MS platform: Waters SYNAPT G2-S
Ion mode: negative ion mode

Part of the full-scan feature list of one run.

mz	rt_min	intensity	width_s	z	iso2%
246.9906	2.18	8.4e6	9	-	-
167.0341	2.18	1.8e6	9	-	-
188.0015	2.18	1.6e6	9	-	-
188.0921	2.18	7.3e5	11	1	-
232.9756	2.21	1.2e6	13	-	-
204.0326	2.21	1.0e6	6	-	-
229.1183	2.24	1.6e6	10	1	-
260.0219	2.24	1.3e6	8	-	-
343.0654	2.24	1.3e6	12	1	5
230.9969	2.24	7.3e5	6	-	-
269.0325	2.28	1.5e6	8	-	-
263.0220	2.35	6.5e7	8	1	6
168.0300	2.35	1.3e7	10	1	1
183.0649	2.35	1.8e6	8	1	-
167.0416	2.35	8.7e5	8	-	-
123.0484	2.35	7.6e5	8	-	-
382.9695	2.35	6.1e5	10	-	-
220.0639	2.38	7.8e5	11	1	-
261.0064	2.41	9.6e6	9	1	-
286.0553	2.41	1.5e6	11	-	-
229.0169	2.49	9.1e6	9	-	-
422.0590	2.49	2.2e6	11	-	-
324.0922	2.53	4.0e6	13	1	3
263.0760	2.53	2.4e6	13	1	2
206.9960	2.53	2.3e6	9	1	-
404.0482	2.53	1.4e6	15	1	10
244.0264	2.56	1.3e6	8	-	-
274.0016	2.56	1.0e6	10	-	-
214.0712	2.56	7.6e5	10	1	-
204.9803	2.59	1.0e6	8	1	-
365.0168	2.63	1.3e7	10	1	7
247.0270	2.63	5.4e6	8	1	-
258.0430	2.63	1.4e6	8	1	-
188.9854	2.63	8.0e5	10	1	-
232.9755	2.66	1.6e7	8	1	5
153.0188	2.66	1.9e6	8	1	-
216.9804	2.76	7.6e6	9	-	-
174.0766	2.76	2.6e6	9	1	-
137.0237	2.76	6.5e5	11	-	-
380.0602	2.88	2.3e7	13	1	4
478.0272	2.88	5.8e6	9	1	11
500.0086	2.88	7.3e5	13	-	-
160.0395	2.88	6.3e5	11	-	-
202.0171	2.91	1.3e6	8	-	-
146.0813	2.91	9.6e5	8	-	-
338.0512	2.91	9.1e5	10	-	-
218.1022	2.94	2.4e7	10	1	1
208.0637	2.94	4.0e6	8	1	5
316.0784	2.94	7.1e5	10	-	-
373.1114	2.98	5.7e6	10	1	4
153.0549	2.98	5.5e6	8	1	-
425.0738	2.98	1.4e6	6	-	-
123.0445	2.98	1.2e6	8	-	-
175.0075	2.98	8.7e5	6	-	-
287.1231	2.98	7.0e5	10	-	-
233.0112	3.01	1.0e8	8	1	5
261.0056	3.01	1.5e6	12	-	-
383.0778	3.08	5.5e6	8	1	-
109.0289	3.08	4.4e6	11	1	-
188.9852	3.11	5.5e7	13	1	5
153.0546	3.23	3.9e6	11	1	-
652.1171	3.23	1.8e6	13	1	17
216.9795	3.23	9.0e5	11	-	-
352.9570	3.23	6.8e5	15	-	-
233.0109	3.26	7.2e7	8	1	5
206.9777	3.26	2.1e6	8	1	9
123.0443	3.26	1.1e6	19	1	-
489.0096	3.26	8.0e5	6	-	-
275.0201	3.26	7.8e5	11	-	-
245.0099	3.26	6.9e5	8	-	-
277.0367	3.29	1.2e7	8	1	-
419.0625	3.33	5.4e6	10	1	-
289.0834	3.33	8.9e5	6	-	-
303.0700	3.36	2.4e6	8	1	-
509.0983	3.36	1.5e6	8	1	-
382.0967	3.36	1.4e6	6	-	-
409.0411	3.36	1.3e6	12	-	-
259.0257	3.36	1.3e6	12	1	-
167.0340	3.39	8.8e6	6	1	-
152.0107	3.39	2.6e6	6	1	3
273.1439	3.39	1.1e6	8	-	-
203.0007	3.39	1.0e6	16	-	-
246.9901	3.43	5.9e7	10	1	6
383.0782	3.43	5.9e6	10	1	-
217.0161	3.46	3.1e7	9	1	6
261.0055	3.46	3.6e6	9	1	-
395.0618	3.46	1.6e6	9	1	-
137.0599	3.46	1.1e6	9	-	-
380.0589	3.50	3.5e6	15	1	3
478.0276	3.50	6.5e5	13	-	-
151.0393	3.57	4.0e6	13	1	-
284.0247	3.57	6.4e5	6	-	-
230.9955	3.61	8.4e7	10	1	-
484.9793	3.61	1.7e6	10	1	-
500.9639	3.61	1.2e6	12	-	-
172.9906	3.64	1.4e8	18	-	-
695.1593	3.64	1.1e7	12	1	17
927.1564	3.64	4.6e6	6	1	27
869.1524	3.68	1.3e6	12	1	-
324.0697	3.68	1.3e6	21	1	-
323.0760	3.68	6.5e5	8	-	-
217.0160	3.71	5.3e6	8	1	-
167.0340	3.71	2.3e6	8	1	-
274.0907	3.71	1.8e6	10	-	-
354.0473	3.71	9.0e5	8	-	-
152.0110	3.71	7.3e5	8	1	-
337.1048	3.74	1.8e6	6	-	-
188.0917	3.74	1.4e6	8	-	-
158.0814	3.74	1.1e6	8	-	-
371.0949	3.74	7.2e5	14	-	-
238.0740	3.78	1.6e6	19	1	-
261.0060	3.81	7.2e6	11	-	-
160.0397	3.81	2.8e6	11	1	-
308.0790	3.81	2.5e6	9	1	-
181.0496	3.81	2.1e6	11	1	-
725.1670	3.81	6.3e5	13	-	-
204.0291	3.85	3.1e6	11	-	-
270.0064	3.85	1.5e6	13	-	-
274.0390	3.85	1.0e6	9	-	-
247.0269	3.89	1.1e8	7	1	5
501.0088	3.89	1.8e6	11	1	16
167.0705	3.89	1.8e6	13	-	-
517.0349	3.89	1.3e6	19	-	-
173.9942	3.92	1.2e7	21	-	-
174.9884	3.92	9.4e6	21	-	-
173.1025	3.92	6.5e6	9	-	-
423.0578	3.92	5.3e6	9	1	6
343.1013	3.92	4.9e6	9	-	-
187.0061	3.92	2.0e6	11	1	-
484.9814	3.92	1.1e6	13	1	-
254.9794	3.92	1.0e6	9	-	-
158.0821	3.96	3.1e6	8	1	-
224.0557	3.96	1.1e6	12	-	-
443.0046	3.96	7.8e5	13	-	-
283.9843	3.96	6.6e5	21	-	-
531.0200	4.03	9.6e5	10	-	-
437.0353	4.03	8.9e5	10	1	-
387.0587	4.03	6.8e5	18	-	-
261.0066	4.06	6.5e7	8	1	6
181.0496	4.06	2.8e6	8	1	-
217.0163	4.06	1.3e6	10	-	-
456.9857	4.06	9.6e5	15	-	-
173.0251	4.06	8.9e5	12	-	-
345.0386	4.09	1.5e6	8	-	-
368.9709	4.09	6.5e5	18	-	-
276.0520	4.13	1.3e6	6	-	-
228.0866	4.13	1.1e6	9	-	-
329.0297	4.13	8.6e5	11	-	-
365.0152	4.20	1.7e6	11	1	9
425.0538	4.24	1.5e6	13	1	-
285.0600	4.24	8.8e5	9	-	-
243.0324	4.27	3.6e7	11	-	-
409.0791	4.27	1.8e7	6	1	-
165.0553	4.27	4.3e6	11	1	-
493.1465	4.27	1.2e6	13	1	-
245.0122	4.31	3.3e7	17	1	-
279.1007	4.31	1.3e7	11	1	-
151.0400	4.31	1.6e6	10	-	-
158.0819	4.31	1.1e6	8	-	-
437.0719	4.31	1.0e6	13	-	-
242.0484	4.34	1.3e7	8	-	-
275.0213	4.34	2.3e6	8	-	-
335.1330	4.34	8.5e5	10	-	-
269.0657	4.38	1.1e7	8	1	-
167.0709	4.38	7.6e6	14	1	1
203.0013	4.38	1.4e6	10	-	-
175.0598	4.38	1.2e6	6	-	-
175.0244	4.38	7.1e5	14	-	-
317.0327	4.38	6.6e5	19	-	-
247.0273	4.41	7.2e7	15	1	5
331.0956	4.41	3.0e7	12	1	7
349.0219	4.41	8.4e6	8	1	8
379.0333	4.41	1.6e6	10	1	-
566.0840	4.41	7.9e5	12	1	-
324.0714	4.41	7.5e5	8	-	-
482.0177	4.41	6.6e5	15	-	-
387.0582	4.44	5.9e6	8	-	-
293.0141	4.44	2.7e6	8	-	-
211.0598	4.44	7.7e5	6	-	-
229.0170	4.44	6.4e5	8	-	-
272.0587	4.48	1.2e6	9	-	-
677.1555	4.48	7.7e5	8	-	-
323.0797	4.48	6.5e5	10	-	-
308.0764	4.51	1.6e7	9	-	-
429.0484	4.51	2.8e6	9	1	-
272.9912	4.51	1.0e6	13	-	-
254.9804	4.54	8.9e6	13	1	7
357.1177	4.54	2.5e6	7	-	-
334.9366	4.54	1.7e6	13	1	-
423.0574	4.54	8.8e5	21	-	-
132.0447	4.59	1.5e6	36	1	-
211.9853	4.62	1.6e7	21	-	-
212.0404	4.62	2.8e6	34	-	-
691.9353	4.62	2.0e6	29	1	29
567.1375	4.62	1.4e6	13	-	-
315.0162	4.62	1.1e6	15	1	-
780.1455	4.62	9.1e5	11	1	28
421.0452	4.62	6.8e5	23	-	-
212.0015	4.66	3.3e8	36	1	5
446.9912	4.66	5.8e6	34	1	14
